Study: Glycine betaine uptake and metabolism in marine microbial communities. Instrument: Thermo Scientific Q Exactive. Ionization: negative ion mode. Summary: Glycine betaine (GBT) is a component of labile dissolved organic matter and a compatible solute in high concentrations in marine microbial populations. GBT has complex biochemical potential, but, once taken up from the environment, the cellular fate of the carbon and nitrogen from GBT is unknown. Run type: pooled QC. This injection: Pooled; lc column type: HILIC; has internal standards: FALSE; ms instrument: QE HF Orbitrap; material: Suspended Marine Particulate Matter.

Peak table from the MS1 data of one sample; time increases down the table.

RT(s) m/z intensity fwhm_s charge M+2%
44 80.0105 1.8e5 11 - -
45 227.9906 2.4e5 10 - -
46 76.9867 2.2e5 14 - -
47 137.9395 1.7e5 20 - -
47 216.8532 1.5e5 8 - -
47 102.0548 1.3e5 17 - -
49 158.0073 4.0e5 72 - -
49 65.9972 3.6e5 13 - -
49 187.0616 3.2e5 6 - -
49 161.0823 2.6e5 4 - -
49 67.0289 2.1e5 6 - -
49 111.0188 2.1e5 7 - -
49 161.0458 2.0e5 11 - -
49 61.0093 1.8e5 18 - -
49 560.8753 1.5e5 9 - -
50 120.0555 8.8e5 6 - -
50 121.0508 8.3e5 6 - -
50 105.0446 7.7e5 6 - -
50 163.0616 7.2e5 6 - -
50 136.0505 6.3e5 5 - -
50 186.0778 6.2e5 6 - -
50 148.0506 5.9e5 6 - -
50 157.0148 5.8e5 398 - -
50 134.0349 5.7e5 6 - -
50 150.0662 5.4e5 8 - -
50 99.0187 3.2e5 13 - -
50 61.0039 2.6e5 11 - -
50 185.0825 2.1e5 4 - -
50 227.9875 2.1e5 11 - -
50 210.0780 2.0e5 6 - -
50 133.0396 1.4e5 7 - -
51 82.0285 6.9e5 5 - -
51 123.0552 5.7e5 7 - -
51 110.0347 5.0e5 5 - -
51 134.0713 4.1e5 5 - -
51 123.0664 2.8e5 14 - -
51 121.0395 2.6e5 32 - -
51 202.0729 2.2e5 6 - -
51 325.1843 1.4e5 9 - -
52 60.9827 9.3e5 7 - -
54 63.9994 1.5e5 7 - -
55 60.9729 2.0e5 9 - -
55 244.8745 9.2e4 5 - -
55 61.0173 5.6e5 12 - -
55 74.0234 2.1e5 39 - -
56 60.8695 7.3e5 7 - -
56 136.8906 1.3e5 9 - -
57 60.9740 1.9e5 15 - -
57 115.0025 1.3e5 21 - -
57 115.0389 1.0e5 10 - -
59 121.0507 9.5e5 6 - -
59 171.0667 8.9e5 5 - -
59 105.0446 8.1e5 4 - -
59 133.0508 8.0e5 4 - -
59 157.0510 7.4e5 8 - -
59 131.0352 6.8e5 4 - -
59 118.0399 6.3e5 4 - -
59 144.0557 3.9e5 12 - -
59 237.0891 1.1e5 8 - -
60 61.0358 3.0e5 25 - -
60 227.9812 2.3e5 22 - -
60 188.9387 1.8e5 102 - -
60 87.0187 1.6e5 17 - -
60 195.9052 1.5e5 15 - -
60 80.9155 1.2e5 6 - -
61 72.9919 1.5e5 7 - -
61 146.9649 1.2e5 5 - -
61 122.9663 1.0e5 14 - -
62 239.1398 1.3e5 9 - -
63 105.0446 7.3e5 18 - -
63 89.0231 1.3e5 19 - -
64 95.9789 1.9e5 10 - -
64 141.0004 1.4e5 14 - -
65 61.0100 1.8e5 13 - -
65 227.2013 1.5e5 34 - -
66 60.8695 8.1e5 10 - -
66 99.0188 4.7e5 8 - -
66 173.0824 3.5e5 22 - -
66 111.0188 1.5e5 22 - -
66 146.0349 1.2e5 15 - -
66 325.1839 1.1e5 4 - -
66 128.0341 1.0e5 11 - -
68 227.9750 1.9e5 9 - -
68 61.0367 1.7e5 21 - -
69 138.9094 1.3e5 5 - -
70 65.9971 3.4e5 11 - -
70 96.0079 1.2e5 7 - -
70 96.9589 5.2e5 8 - -
70 102.0548 1.4e5 8 - -
70 128.0090 1.2e5 11 - -
72 171.0667 8.8e5 6 - -
72 133.0509 6.5e5 14 - -
72 159.0667 5.7e5 12 - -
72 189.0775 3.5e5 24 - -
72 213.0882 3.4e5 10 - -
72 108.0191 3.1e5 17 - -
72 160.0507 2.7e5 7 - -
72 116.0243 2.6e5 15 - -
72 187.0617 2.3e5 15 - -
72 89.0132 2.3e5 13 - -
72 202.0728 2.1e5 9 - -
72 158.0714 2.1e5 8 - -
72 115.0388 1.3e5 9 - -
72 136.8906 1.2e5 13 - -
74 239.1057 1.5e5 19 - -
74 560.8757 1.5e5 11 - -
74 146.9649 1.4e5 8 - -
75 81.0445 9.3e5 6 - -
75 68.0129 8.0e5 7 - -
75 148.0506 7.9e5 4 - -
75 123.0552 7.8e5 6 - -
75 82.0286 7.5e5 9 - -
75 163.0616 7.2e5 8 - -
75 136.0505 7.0e5 8 - -
75 124.0505 6.6e5 5 - -
75 150.0663 6.2e5 10 - -
75 111.0552 6.0e5 6 - -
75 122.0348 5.9e5 4 - -
75 138.0662 5.8e5 7 - -
75 110.0348 5.3e5 7 - -
75 134.0349 5.1e5 13 - -
75 107.0239 4.1e5 5 - -
75 134.0714 3.9e5 8 - -
75 162.0664 3.6e5 18 - -
75 108.0555 3.5e5 11 - -
75 144.0557 3.4e5 11 - -
75 121.0395 2.6e5 11 - -
75 149.0458 2.4e5 18 - -
75 174.0777 1.9e5 8 - -
75 184.0620 1.9e5 11 - -
75 164.0820 1.8e5 7 - -
75 190.0729 1.8e5 18 - -
75 123.0665 1.7e5 8 - -
75 137.0345 1.3e5 10 - -
75 152.0456 1.2e5 10 - -
75 185.0824 1.1e5 7 - -
76 60.8695 6.3e5 5 - -
77 227.9718 2.0e5 16 - -
77 125.0345 1.7e5 21 - -
77 311.1686 1.6e5 32 - -
77 128.0342 1.3e5 13 - -
78 97.0395 2.6e5 43 - -
78 161.0459 1.8e5 11 - -
78 87.0187 1.5e5 33 - -
79 60.9568 3.1e5 32 - -
79 137.9395 1.2e5 29 - -
80 87.0075 1.8e5 15 - -
81 61.0270 3.2e5 18 - -
82 164.0344 2.1e5 21 - -
82 102.0548 1.3e5 15 - -
82 88.0027 1.3e5 14 - -
82 157.0111 1.3e5 15 - -
85 61.0034 4.1e5 11 - -
85 61.0092 2.0e5 20 - -
85 61.9978 3.8e5 11 - -
85 138.9093 1.3e5 10 - -
86 144.0556 1.1e5 11 - -
88 115.0389 1.4e5 13 - -
88 195.9051 9.5e4 6 - -
88 89.0231 8.3e4 9 - -
89 166.9566 8.0e4 10 - -
90 61.9985 2.0e5 6 - -
90 97.0395 1.5e5 8 - -
90 281.2485 9.3e4 7 - -
91 228.9315 2.0e5 84 - -
92 122.9664 1.4e5 8 - -
93 61.0174 5.3e5 8 - -
94 128.0342 1.2e5 10 - -
96 325.1843 2.0e5 43 - -
99 60.8695 7.1e5 25 - -
99 61.9983 2.3e5 10 - -
100 154.0864 1.7e5 50 - -
100 213.0726 1.7e5 16 - -
100 88.0025 1.3e5 10 - -
100 317.1395 1.2e5 7 - -
100 239.1128 7.5e4 14 - -
101 131.0352 5.2e5 6 - -
101 60.9474 3.9e5 19 - -
101 311.1688 2.9e5 10 - -
101 162.0776 2.3e5 30 - -
101 146.0713 2.3e5 9 - -
101 200.0935 1.6e5 8 - -
101 239.1053 1.5e5 8 - -
101 96.0079 1.5e5 17 - -
102 60.9666 9.2e5 7 - -
102 90.0085 3.1e5 19 - -
102 198.0779 3.1e5 23 - -
102 60.9673 2.9e5 6 - -
102 61.0045 2.7e5 12 - -
102 189.0774 2.4e5 26 - -
102 297.1529 2.1e5 5 - -
102 89.0132 1.5e5 7 - -
102 185.0824 1.5e5 7 - -
103 227.9652 2.0e5 26 - -
103 336.3276 1.2e5 4 - -
105 210.0589 3.1e5 37 - -
105 85.0282 3.0e5 31 - -
105 251.0957 2.2e5 6 - -
105 80.0105 1.6e5 74 - -
105 560.8760 1.5e5 15 - -
